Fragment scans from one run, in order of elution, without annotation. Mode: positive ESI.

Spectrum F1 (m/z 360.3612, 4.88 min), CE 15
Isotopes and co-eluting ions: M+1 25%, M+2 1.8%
big peaks (20-100%): 117.1399,131.8372,137.0462,137.9830,148.8839,149.1947,154.0714,184.0153,194.9170,203.1874,233.9200,234.8954,242.8033,246.7456,268.2928,268.3010,284.0741,293.2467,294.2057,300.0863,321.8071,323.2149,333.1773,334.0835,335.2722,351.0808,358.7239,360.3630.

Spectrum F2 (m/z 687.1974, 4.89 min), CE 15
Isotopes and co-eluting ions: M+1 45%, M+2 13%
big peaks (20-100%): 137.0468,149.0441,151.0410,207.0329,208.0321,209.0298,210.0318,221.0856,222.0871,223.0809,224.0793,231.8286,266.9985,268.9966,282.0519,341.0154,342.0174,343.0107,343.0178,344.0140,357.0687,402.9884,403.9813,429.0869,430.0892,431.0857,531.5436,687.2062.

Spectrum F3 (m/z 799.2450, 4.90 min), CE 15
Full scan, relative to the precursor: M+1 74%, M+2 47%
big peaks (20-100%): 264.2647,341.0163,389.1886,405.1702,419.1421,452.0550,512.3311,562.2838,606.5067,674.3190,699.1151,704.9304,762.2021,775.4177,785.7060. mid-size peaks (5-20%): 199.1227,207.0266,225.1068,418.2338,426.8954,530.7525,541.3683,604.6672,641.6437,652.4740,677.4993,688.1439,747.3740.

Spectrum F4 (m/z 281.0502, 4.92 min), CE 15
big peaks (20-100%): 99.9948,137.0479,191.9686,205.0193,222.9332,248.9891,250.9683,265.0163,266.0141,266.9994,281.0508. mid-size peaks (5-20%): 131.0723,164.1087,166.0698,170.0922,179.9593,184.0753,184.1111,192.9752,192.9828,193.1668,200.2007,203.0026,220.9561,235.1416,249.9936,265.0252,268.9792.

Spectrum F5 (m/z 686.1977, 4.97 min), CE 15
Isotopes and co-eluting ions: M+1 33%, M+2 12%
big peaks (20-100%): 147.0647,207.0322,209.0255,221.0826,223.0824,266.9973,281.0504,325.9870,341.0177,342.0148,342.0234,343.0143,344.0118,355.0667,356.0691,357.0698,429.0847,430.0904,431.0786,431.0869,432.0822,686.2035. mid-size peaks (5-20%): 149.0660,208.0316,222.0814,225.0395,343.0222,402.9838.

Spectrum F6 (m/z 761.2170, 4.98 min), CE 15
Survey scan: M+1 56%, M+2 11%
big peaks (20-100%): 147.0662,207.0322,221.0841,281.0484,281.0551,282.0504,283.0492,284.0487,328.9645,341.0166,342.0150,343.0147,417.0370,503.1076,505.1099. mid-size peaks (5-20%): 184.0748,208.0352,209.0285,222.0868,223.0808,326.9623,326.9767,327.9706,344.0134,355.0681,356.0654,416.0354,506.1082.

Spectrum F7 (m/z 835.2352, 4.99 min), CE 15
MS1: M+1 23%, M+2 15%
big peaks (20-100%): 147.0676,149.0484,207.0311,221.0845,266.9987,281.0457,281.0541,282.0541,342.0133,343.0141,355.0688,356.0695,357.0604,357.0674,835.2290. mid-size peaks (5-20%): 222.0815,223.0779,268.9919,269.0016,282.0453,283.0430,283.0529,284.0485,301.0603,327.9749,341.0164,358.0650,505.1111.

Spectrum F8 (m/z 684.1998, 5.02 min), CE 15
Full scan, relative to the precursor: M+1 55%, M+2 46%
big peaks (20-100%): 147.0652,207.0329,221.0844,266.9981,281.0510,341.0168,342.0157,355.0674,429.0880,430.0892. mid-size peaks (5-20%): 222.0811,222.0858,324.9843,343.0151,356.0673,357.0670,400.9811,431.0834,431.0911,684.2006. small peaks (0-5%): 148.0639,149.0458,208.0349,223.0799,267.9990,268.9884,356.0759,432.0782.

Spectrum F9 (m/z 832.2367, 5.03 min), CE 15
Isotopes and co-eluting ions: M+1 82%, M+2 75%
big peaks (20-100%): 147.0662,221.0846,266.9992,281.0507,341.0164,355.0695,356.0677,832.2398. mid-size peaks (5-20%): 148.0666,207.0324,222.0868,223.0805,268.9955,282.0485,283.0469,326.9674,356.0757,357.0632,400.9825,415.0324,429.0879,430.0872. small peaks (0-5%): 208.0320,282.0573,416.0367,416.2857,503.1105,617.3144.

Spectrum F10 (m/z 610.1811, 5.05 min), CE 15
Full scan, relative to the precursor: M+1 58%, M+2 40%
big peaks (20-100%): 221.0841,266.9991,281.0522,282.0507,355.0672,356.0700,356.0764,357.0669,400.9825. mid-size peaks (5-20%): 112.8983,147.0612,147.0666,149.0471,184.0749,250.9625,265.0158,267.9977,268.0057,269.0010,281.0456,311.2757,326.9612,328.9665,355.6879,397.3868,402.9819,416.0345,610.1840.

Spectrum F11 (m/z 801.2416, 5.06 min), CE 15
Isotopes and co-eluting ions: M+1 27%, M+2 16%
big peaks (20-100%): 112.8980,114.8940,137.0461,215.1298,237.7727,244.7821,255.9504,284.8941,291.3642,297.0932,303.8597,314.8278,320.7184,321.9131,341.3047,355.0304,355.8999,371.9818,384.7929,425.7633,504.2021,520.3597,539.5546,550.5500,596.1798,765.4184,767.3975,785.1890.

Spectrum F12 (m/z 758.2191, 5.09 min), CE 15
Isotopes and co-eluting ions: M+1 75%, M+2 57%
big peaks (20-100%): 147.0666,207.0325,221.0854,281.0508,282.0527,326.9646,341.0163,355.0694. mid-size peaks (5-20%): 184.0720,222.0838,266.9987,283.0487,324.9876,342.0168,343.0144,415.0339,429.0882,430.0947,503.1057,758.2221. small peaks (0-5%): 149.0474,208.0333,344.0145,356.0688,416.0347,430.0869,431.0793,431.0927.

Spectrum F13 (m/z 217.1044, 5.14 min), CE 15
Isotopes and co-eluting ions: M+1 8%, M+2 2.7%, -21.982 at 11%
big peaks (20-100%): 131.0838,154.0720,155.0824,158.0952,163.1262,171.0821,172.1134,190.1203,191.0825,191.1592,192.0910,212.9268,217.1056.

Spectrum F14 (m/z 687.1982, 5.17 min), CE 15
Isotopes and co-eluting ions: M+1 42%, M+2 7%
big peaks (20-100%): 147.0651,207.0340,221.0835,222.0795,266.9995,281.0535,283.0515,294.2661,341.0107,341.0208,342.0192,343.0074,343.0164,355.0714,356.0641,356.0757,357.0684,358.0723,361.0267,429.0850,430.0867,431.0915,432.0914,687.1934. mid-size peaks (5-20%): 150.0439,267.9967,344.0175,577.8236.

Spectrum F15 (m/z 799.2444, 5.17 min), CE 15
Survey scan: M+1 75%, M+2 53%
big peaks (20-100%): 155.0910,184.0758,244.7895,281.0536,284.2098,320.7184,321.8526,422.4999,450.4952,453.2055,468.0608,474.6633,477.7278,484.7472,500.5486,509.8956,520.9064,521.5109,525.0485,553.4482,586.6794,618.2698,639.2751,652.3618,690.9105,722.2031,757.6779,776.4965.

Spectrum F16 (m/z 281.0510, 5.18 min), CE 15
big peaks (20-100%): 112.8952,121.0776,134.1002,140.9698,148.0900,150.0880,152.0616,162.0916,165.0678,167.1239,176.9854,178.9632,179.9624,190.9989,193.1242,196.9702,202.0425,209.1358,222.9342,237.1429,248.9917,250.9689,250.9795,263.1717,263.1797,265.0222,267.0123,270.1393.

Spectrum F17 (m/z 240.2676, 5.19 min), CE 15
big peaks (20-100%): 105.0348,115.0526,126.0458,127.0543,129.0714,143.0047,150.1085,153.0563,157.0642,158.0678,165.0687,166.9288,167.0757,168.0774,169.0960,177.9615,181.0695,182.0619,183.1132,190.9934,192.0021,192.9809,196.1091,212.1066,212.1194,223.1872,232.9463,240.2691.

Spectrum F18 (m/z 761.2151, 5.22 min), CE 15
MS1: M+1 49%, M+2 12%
big peaks (20-100%): 147.0657,148.0676,207.0318,221.0841,281.0501,282.0552,283.0495,341.0138,342.0199,343.0187,357.0655,417.0311. mid-size peaks (5-20%): 149.0603,208.0334,209.0349,222.0883,267.9963,268.9938,281.0599,282.0465,284.0529,326.9658,341.3039,343.0088,417.0423,505.0949,505.1051,761.2091.

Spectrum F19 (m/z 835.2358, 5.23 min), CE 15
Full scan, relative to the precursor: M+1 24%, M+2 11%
big peaks (20-100%): 147.0639,207.0317,221.0854,222.0879,223.0823,265.1738,266.9990,281.0510,282.0465,282.0540,283.0480,341.0208,343.0164,355.0687,356.0684,357.0655,358.0667,400.9796,419.0322,453.9866,835.2374. mid-size peaks (5-20%): 267.9997,283.0575,327.9631,342.0141,416.0446,431.0903,505.0997.

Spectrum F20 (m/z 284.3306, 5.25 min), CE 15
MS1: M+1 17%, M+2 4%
big peaks (20-100%): 133.1012,224.9140,241.1651,250.9733,268.9771,284.3341. mid-size peaks (5-20%): 107.0848,153.0076,175.0148,179.1222,180.1718,180.9392,181.1046,188.0809,194.0958,201.1228,223.9318,226.2170,239.0846,240.2306,252.9709,252.9814,255.2540,265.0165,266.9993,267.0067,268.9982,270.9774.

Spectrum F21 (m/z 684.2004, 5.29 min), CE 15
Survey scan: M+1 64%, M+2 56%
big peaks (20-100%): 147.0657,207.0325,221.0850,266.9992,281.0515,341.0172,342.0152,355.0687,429.0882. mid-size peaks (5-20%): 149.0460,208.0334,324.9821,342.0230,343.0164,356.0657,356.0722,357.0703,400.9775,400.9865,429.0960,430.0830,430.0935,431.0869,684.1993. small peaks (0-5%): 223.0847,268.0011,326.9820,359.0301.

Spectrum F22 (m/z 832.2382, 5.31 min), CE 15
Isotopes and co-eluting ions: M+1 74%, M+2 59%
big peaks (20-100%): 207.0330,221.0838,266.9977,281.0505,282.0511,341.0162,355.0687,356.0709. mid-size peaks (5-20%): 147.0657,222.0828,283.0500,326.9671,342.0180,343.0152,357.0680,400.9835,415.0318,416.0389,417.0372,429.0872,430.0914,832.2296,832.2419. small peaks (0-5%): 285.0077,357.0755,401.9849,429.0999,503.1003.

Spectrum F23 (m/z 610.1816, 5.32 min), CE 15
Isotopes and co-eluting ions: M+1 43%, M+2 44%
big peaks (20-100%): 221.0870,266.9998,281.0500,355.0707. mid-size peaks (5-20%): 147.0662,149.0449,184.0707,230.0948,248.9870,265.0204,267.9949,268.0061,269.0005,282.0567,285.0087,326.9673,328.9668,356.0611,356.0690,357.0635,357.0750,386.9558,400.9878,401.9818,406.1511,415.0344,499.2480,572.1627.

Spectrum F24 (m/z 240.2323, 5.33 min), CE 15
big peaks (20-100%): 115.0526,118.0657,127.0529,136.1072,142.0520,154.0651,156.0792,157.0644,158.9813,165.0707,166.0664,166.1569,168.0768,178.0677,178.9857,183.0631,191.0064,191.9991,192.0051,196.1075,199.1108,205.0977,209.0064,212.1112,213.0289,214.0963,225.1160,226.0845.

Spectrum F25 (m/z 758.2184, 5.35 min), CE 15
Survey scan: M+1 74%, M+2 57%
big peaks (20-100%): 147.0662,207.0332,221.0857,281.0512,282.0511,341.0181. mid-size peaks (5-20%): 184.0726,266.9985,283.0470,324.9843,326.9640,327.9687,342.0199,343.0148,355.0710,356.0711,415.0382,416.0332,416.0411,429.0830,429.0924,430.0861,503.1041,504.1089,758.2181. small peaks (0-5%): 149.0480,265.0182,299.0586.

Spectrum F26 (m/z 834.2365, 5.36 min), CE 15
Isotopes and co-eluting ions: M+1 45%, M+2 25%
big peaks (20-100%): 207.0337,221.0857,267.0020,281.0504,282.0500,283.0486,341.0168,355.0679,356.0685,357.0671. mid-size peaks (5-20%): 108.8666,147.0659,148.0674,149.0454,207.0263,222.0829,266.9952,267.9928,284.0492,326.9670,328.9581,342.0153,343.0149,415.0358,429.0887,430.0872,624.0278,834.2314.

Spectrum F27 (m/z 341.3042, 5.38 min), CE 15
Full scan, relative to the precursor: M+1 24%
big peaks (20-100%): 240.2295,296.9214,297.9193,326.9634. mid-size peaks (5-20%): 118.9984,141.0402,148.1179,151.0997,163.0775,173.0638,177.0455,187.1219,219.1118,226.2159,229.1301,267.2233,280.9241,294.9360,300.9209,306.9401,314.9302,315.1499,324.9822,324.9950,327.1754,336.8961,341.3036.

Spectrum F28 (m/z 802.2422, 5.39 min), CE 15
big peaks (20-100%): 114.8952,177.1167,184.0753,189.0920,227.1279,228.1570,255.2358,324.2940,376.6800,382.8279,472.2584,476.0980,482.8396,487.5787,494.0939,498.7730,504.3719,511.0002,523.4006,550.9026,560.3846,578.9792,648.6578,678.5374,681.6619,762.1661,776.5665,782.1489.

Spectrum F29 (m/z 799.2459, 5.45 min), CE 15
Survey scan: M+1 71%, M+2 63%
big peaks (20-100%): 112.8964,133.0824,184.0728,255.2285,262.7604,281.0400,283.2660,286.1573,339.2808,356.0797,371.1564,371.7107,406.4215,421.9086,426.7256,494.9938,521.3885,523.3975,552.7630,565.2977,581.1425,598.3517,616.4838,695.1937,744.5505,765.4854,780.2924,782.5467.

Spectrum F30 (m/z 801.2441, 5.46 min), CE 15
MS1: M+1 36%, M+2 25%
big peaks (20-100%): 131.0731,154.1205,184.0698,184.0757,246.1696,246.7843,264.1996,283.0160,283.2605,285.7987,311.7434,318.9451,321.8768,322.7063,350.3183,371.1009,414.2582,428.8446,474.2209,509.7479,544.6181,662.5801,707.4965,713.5455,722.4976,728.1207,765.2615,776.6702.

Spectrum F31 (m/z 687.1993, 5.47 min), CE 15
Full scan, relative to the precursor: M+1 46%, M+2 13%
big peaks (20-100%): 149.0470,207.0327,222.0858,223.0834,224.0791,341.0192,342.0157,343.0165,357.0657,403.9757,429.0838,431.0827. mid-size peaks (5-20%): 147.0655,149.0634,209.0289,221.0813,223.0934,227.2065,266.9933,344.0178,358.0663,360.0667,428.8375,429.0920,430.0890,430.8895,432.0819,433.0923.

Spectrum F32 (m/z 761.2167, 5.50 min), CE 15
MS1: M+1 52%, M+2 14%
big peaks (20-100%): 147.0658,281.0500,282.0534,283.0489,341.0152,343.0147,357.0752. mid-size peaks (5-20%): 148.0664,149.0420,207.0300,209.0314,283.0575,284.0395,284.0463,284.0548,285.0460,326.9649,327.9692,342.0106,342.0210,343.0233,427.2234,430.0861,431.0812,431.0945,504.1045,628.3568,761.2229.

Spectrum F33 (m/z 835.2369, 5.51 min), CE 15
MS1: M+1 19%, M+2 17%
big peaks (20-100%): 147.0661,221.0808,221.0873,222.0821,222.0899,223.0812,267.9975,268.9943,281.0455,281.0531,282.0471,282.0532,283.0480,341.0145,355.0688,356.0680,357.0675,357.0770. mid-size peaks (5-20%): 149.0623,207.0313,209.0285,251.0996,267.0010,328.9696,343.0140,400.9798,402.9807,431.0827.

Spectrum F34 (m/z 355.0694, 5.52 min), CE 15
big peaks (20-100%): 105.0707,119.0731,119.0897,142.0764,157.1048,165.0247,175.0359,181.0991,185.1314,186.1365,196.0540,240.1765,247.1708,250.9669,250.9753,251.9710,252.9684,266.9976,270.9771,282.0643,296.9225,324.9795,324.9865,325.1089,326.9607,326.9703,341.0161,343.0030.

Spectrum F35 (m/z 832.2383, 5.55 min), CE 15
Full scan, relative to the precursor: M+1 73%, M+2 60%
big peaks (20-100%): 221.0838,266.9994,281.0508,341.0166,355.0698,356.0693. mid-size peaks (5-20%): 147.0650,149.0459,207.0304,282.0528,326.9669,342.0157,357.0659,400.9774,415.0327,429.0854,430.0936,503.1046,832.2376. small peaks (0-5%): 149.0636,222.0823,222.0900,225.0445,268.0008,324.9843,342.0268,358.0643,505.1040.

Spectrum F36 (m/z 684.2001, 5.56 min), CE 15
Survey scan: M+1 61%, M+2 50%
big peaks (20-100%): 147.0661,207.0322,221.0845,341.0167,342.0185,343.0157,355.0709,356.0698,429.0860,430.0882. mid-size peaks (5-20%): 149.0446,208.0331,222.0863,267.0001,267.9960,281.0504,324.9875,344.0130,357.0708,400.9861,401.9844,431.0851,684.1971. small peaks (0-5%): 223.0773,266.9922,324.9785,359.0244,432.0866.

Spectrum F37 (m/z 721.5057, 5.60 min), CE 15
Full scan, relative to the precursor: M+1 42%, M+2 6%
big peaks (20-100%): 125.0022,152.1080,184.0700,220.9675,246.7857,318.9381,327.0816,339.3226,341.3007,342.3109,356.6740,366.3200,372.6622,459.2443,461.3075,461.3217,462.3272,481.1996,481.2374,495.2855,497.4691,528.1832,609.2093,626.4751,663.2331,673.3130,705.1731,721.4957.

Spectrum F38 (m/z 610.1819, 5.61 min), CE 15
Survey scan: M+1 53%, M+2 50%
big peaks (20-100%): 221.0847,266.9995,281.0519,355.0681,356.0713. mid-size peaks (5-20%): 147.0659,184.0732,207.0335,223.0802,265.0157,266.0193,268.9966,281.0453,283.0542,285.0085,325.9866,328.9608,341.0100,356.0623,357.0683,384.2458,400.9840,402.9684,402.9809,415.0415,487.2036,498.2614,523.2218.

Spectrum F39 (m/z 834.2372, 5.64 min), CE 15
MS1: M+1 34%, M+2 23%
big peaks (20-100%): 147.0649,207.0308,207.0356,221.0839,266.9957,267.0032,281.0512,282.0519,283.0490,341.0140,355.0643,355.0725,356.0695,357.0690,416.0375. mid-size peaks (5-20%): 209.0293,222.0844,223.0845,267.9992,327.9577,342.0126,343.0167,359.0697,418.0341,431.6548,563.4967,612.1442,739.4657.

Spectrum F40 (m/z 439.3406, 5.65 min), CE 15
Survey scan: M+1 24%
big peaks (20-100%): 110.0728,111.1189,114.8931,123.0781,134.9761,154.0913,168.8291,175.1109,199.1198,221.9941,268.1697,280.1244,292.1722,311.1292,321.1319,327.0711,371.2302,397.1880,399.0048,404.1938,407.2180,424.3911,439.3368.

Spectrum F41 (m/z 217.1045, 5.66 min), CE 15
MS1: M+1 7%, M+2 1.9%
big peaks (20-100%): 107.0580,114.0684,120.0732,163.0757,170.0923,173.1350,188.1453,189.1066,190.1212,191.9953,202.0527,203.1055,217.1043.

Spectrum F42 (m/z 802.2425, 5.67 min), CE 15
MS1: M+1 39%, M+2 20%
big peaks (20-100%): 109.1021,121.0619,184.0743,310.2423,311.2491,324.7117,328.9663,382.6950,405.8752,432.2137,473.2973,476.6780,477.2318,500.1514,502.2394,507.4014,558.4142,588.7231,597.6212,617.2617,677.2537,715.5115,725.9375,736.8365,748.5102,749.8504,759.5975,785.6253.

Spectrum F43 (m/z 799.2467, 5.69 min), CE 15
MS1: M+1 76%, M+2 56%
big peaks (20-100%): 171.1013,184.0722,223.8002,228.9194,286.1678,292.1278,399.3192,443.7950,468.0204,506.4187,540.6264,579.0944,587.6937,595.7032,622.6907,643.3327,644.8497,657.8572,676.6077,677.5846,680.0135,680.3238,681.6609,713.2940,735.7988,758.8286,767.9478,784.1610.

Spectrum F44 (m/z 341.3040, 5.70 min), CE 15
big peaks (20-100%): 184.0764,240.2258,240.2328,296.9152,324.9849,326.9654,327.9605,341.3057. mid-size peaks (5-20%): 143.0501,168.1379,179.1091,194.1551,199.0365,207.0865,240.7688,252.9781,255.1690,264.1347,283.0481,287.2470,296.2900,296.9036,302.1914,316.3178,324.9396,325.9814,326.1935,327.9761.

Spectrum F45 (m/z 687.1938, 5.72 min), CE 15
big peaks (20-100%): 147.0644,147.0680,148.0645,149.0451,207.0338,208.0348,208.0403,221.0828,223.0824,265.0288,266.9973,267.9956,268.9989,281.0522,341.0142,342.0165,343.0130,343.0219,355.0720,356.0668,429.0853,430.0883,431.0829,529.4716,687.1965. mid-size peaks (5-20%): 236.9590,341.0253,432.0824.

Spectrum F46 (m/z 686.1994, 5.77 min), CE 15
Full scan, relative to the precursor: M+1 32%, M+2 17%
big peaks (20-100%): 147.0668,207.0323,221.0830,267.0005,282.0497,341.0167,342.0164,343.0132,355.0760,356.0699,357.0652,429.0936,430.0842,430.0955,431.0874,432.0832. mid-size peaks (5-20%): 208.0324,222.0835,268.9947,281.0465,343.0216,344.0162,359.0604,400.9781,411.3048,599.7333,686.1929,686.2084.

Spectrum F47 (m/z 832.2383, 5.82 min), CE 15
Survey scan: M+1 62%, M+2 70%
big peaks (20-100%): 207.0325,221.0856,266.9957,267.0017,281.0512,282.0540,341.0169,355.0695. mid-size peaks (5-20%): 147.0636,147.0689,149.0470,184.0774,222.0841,265.0223,267.9960,283.0482,326.9643,356.0660,356.0746,356.0799,357.0644,357.0715,400.9920,415.0347,429.0888,503.1118,816.4014,832.2323.

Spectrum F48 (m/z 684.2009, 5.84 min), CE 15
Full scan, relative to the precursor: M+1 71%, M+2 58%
big peaks (20-100%): 147.0663,207.0333,221.0834,267.0004,341.0172,342.0185,355.0696,429.0884,430.0871. mid-size peaks (5-20%): 208.0315,222.0861,265.0185,268.9922,281.0515,282.0519,343.0077,343.0145,356.0650,356.0729,357.0605,400.9850,401.9850,431.0860,684.1976. small peaks (0-5%): 149.0433,149.0634,324.9859,432.0959.

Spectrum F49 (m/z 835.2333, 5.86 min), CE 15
big peaks (20-100%): 109.1018,147.0654,149.0651,207.0313,221.0872,223.0835,267.0019,268.0013,268.9973,281.0482,281.0567,282.0479,283.0482,285.0454,344.0230,355.0642,355.0714,356.0670,357.0636,357.0779,431.0870,505.1092. mid-size peaks (5-20%): 208.9956,326.9875,355.0798,358.0630,580.1186,669.0984.

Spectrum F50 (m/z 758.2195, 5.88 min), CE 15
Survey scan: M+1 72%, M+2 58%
big peaks (20-100%): 147.0663,221.0852,266.9996,281.0511,282.0517,326.9659,341.0195,355.0723. mid-size peaks (5-20%): 148.0671,149.0478,184.0744,207.0336,208.0327,221.0795,283.0462,283.0519,324.9866,342.0190,343.0144,356.0651,415.0350,416.0384,417.0363,429.0892,503.1010,503.1151,504.1011,758.2184.

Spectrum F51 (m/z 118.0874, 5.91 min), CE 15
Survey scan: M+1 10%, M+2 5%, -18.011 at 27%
big peaks (20-100%): 118.0665,118.0845.

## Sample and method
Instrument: Waters SYNAPT G2-S
